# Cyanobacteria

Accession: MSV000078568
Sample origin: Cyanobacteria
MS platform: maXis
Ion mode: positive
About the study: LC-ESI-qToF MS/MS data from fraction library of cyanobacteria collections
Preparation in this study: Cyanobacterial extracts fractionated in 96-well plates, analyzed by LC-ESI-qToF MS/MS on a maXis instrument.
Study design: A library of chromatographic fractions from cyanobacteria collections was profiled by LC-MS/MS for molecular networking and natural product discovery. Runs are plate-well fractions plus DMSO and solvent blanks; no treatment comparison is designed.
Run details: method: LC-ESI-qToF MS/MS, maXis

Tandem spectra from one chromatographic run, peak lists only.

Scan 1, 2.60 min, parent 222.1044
* 60.079 -> 24,
* 121.062 -> 100,
* 134.954 -> 33,
* 136.084 -> 24,
* 141.962 -> 30,
* 143.996 -> 59,
* 146.999 -> 30,
* 147.029 -> 26,
* 162.974 -> 88,
* 170.116 -> 30,
* 174.034 -> 23,
* 177.097 -> 28,
* 178.942 -> 32,
* 180.982 -> 41

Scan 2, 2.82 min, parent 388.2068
* 136.112 -> 65,
* 196.118 -> 67,
* 203.095 -> 70,
* 203.135 -> 67,
* 267.071 -> 71,
* 279.096 -> 75,
* 279.154 -> 80,
* 283.049 -> 82,
* 308.922 -> 75,
* 308.971 -> 70,
* 309.967 -> 100,
* 334.110 -> 66,
* 354.058 -> 70,
* 370.270 -> 70

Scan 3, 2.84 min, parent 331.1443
* 137.097 -> 53,
* 138.057 -> 55,
* 177.018 -> 59,
* 180.107 -> 55,
* 183.140 -> 54,
* 194.106 -> 54,
* 202.053 -> 65,
* 208.956 -> 68,
* 249.153 -> 62,
* 271.129 -> 54,
* 280.111 -> 64,
* 313.181 -> 100,
* 329.156 -> 81,
* 329.227 -> 79

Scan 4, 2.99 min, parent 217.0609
* 101.010 -> 63,
* 111.081 -> 71,
* 141.144 -> 67,
* 154.045 -> 67,
* 162.973 -> 100,
* 175.064 -> 78,
* 175.969 -> 64,
* 178.945 -> 65,
* 183.046 -> 69,
* 189.022 -> 81,
* 189.170 -> 72,
* 195.041 -> 81,
* 197.128 -> 83,
* 214.171 -> 68

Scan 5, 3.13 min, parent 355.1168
* 109.099 -> 41,
* 133.081 -> 44,
* 165.088 -> 42,
* 184.944 -> 46,
* 192.943 -> 42,
* 211.107 -> 39,
* 271.126 -> 51,
* 276.153 -> 60,
* 288.914 -> 59,
* 298.097 -> 42,
* 310.124 -> 50,
* 321.199 -> 56,
* 337.378 -> 42,
* 353.233 -> 100

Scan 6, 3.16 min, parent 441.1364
* 142.075 -> 59,
* 158.919 -> 59,
* 177.058 -> 64,
* 179.132 -> 62,
* 227.110 -> 64,
* 245.119 -> 66,
* 259.258 -> 57,
* 297.222 -> 100,
* 298.215 -> 62,
* 329.180 -> 57,
* 395.654 -> 62,
* 400.664 -> 77,
* 423.226 -> 68,
* 438.228 -> 68

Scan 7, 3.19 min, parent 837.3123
* 96.860 -> 10,
* 135.083 -> 9,
* 187.150 -> 12,
* 237.131 -> 8,
* 274.233 -> 12,
* 329.244 -> 11,
* 357.230 -> 9,
* 383.219 -> 16,
* 401.230 -> 39,
* 402.224 -> 10,
* 419.242 -> 100,
* 420.244 -> 27,
* 421.246 -> 15,
* 451.160 -> 10

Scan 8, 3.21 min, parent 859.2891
* 297.220 -> 17,
* 315.257 -> 7,
* 348.268 -> 6,
* 419.234 -> 13,
* 420.259 -> 7,
* 423.209 -> 8,
* 441.223 -> 100,
* 442.224 -> 23,
* 443.231 -> 12,
* 580.166 -> 6,
* 620.628 -> 6,
* 777.394 -> 6,
* 777.760 -> 6,
* 833.725 -> 6

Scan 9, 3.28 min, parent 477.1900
* 119.085 -> 17,
* 219.171 -> 17,
* 259.251 -> 18,
* 273.220 -> 21,
* 395.252 -> 22,
* 413.270 -> 22,
* 419.248 -> 31,
* 420.249 -> 18,
* 421.233 -> 16,
* 457.254 -> 28,
* 458.273 -> 22,
* 459.273 -> 100,
* 460.269 -> 19,
* 475.268 -> 62

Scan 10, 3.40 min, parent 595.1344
* 259.021 -> 7,
* 263.014 -> 7,
* 273.219 -> 9,
* 453.178 -> 7,
* 519.215 -> 7,
* 527.294 -> 6,
* 533.248 -> 25,
* 551.260 -> 30,
* 552.270 -> 10,
* 569.231 -> 7,
* 577.242 -> 100,
* 578.244 -> 48,
* 579.252 -> 15,
* 593.361 -> 7

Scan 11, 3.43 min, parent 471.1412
* 109.097 -> 37,
* 121.097 -> 52,
* 133.098 -> 37,
* 155.029 -> 73,
* 163.072 -> 38,
* 187.148 -> 58,
* 189.159 -> 47,
* 201.161 -> 41,
* 223.096 -> 53,
* 257.225 -> 52,
* 275.236 -> 39,
* 349.159 -> 48,
* 429.225 -> 37,
* 457.258 -> 100

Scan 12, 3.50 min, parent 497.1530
* 223.020 -> 100,
* 224.023 -> 11,
* 257.219 -> 11,
* 297.215 -> 20,
* 455.209 -> 8,
* 462.232 -> 8,
* 465.222 -> 10,
* 476.223 -> 9,
* 479.237 -> 11,
* 481.254 -> 7,
* 494.222 -> 7,
* 495.232 -> 16,
* 495.266 -> 17,
* 495.564 -> 8
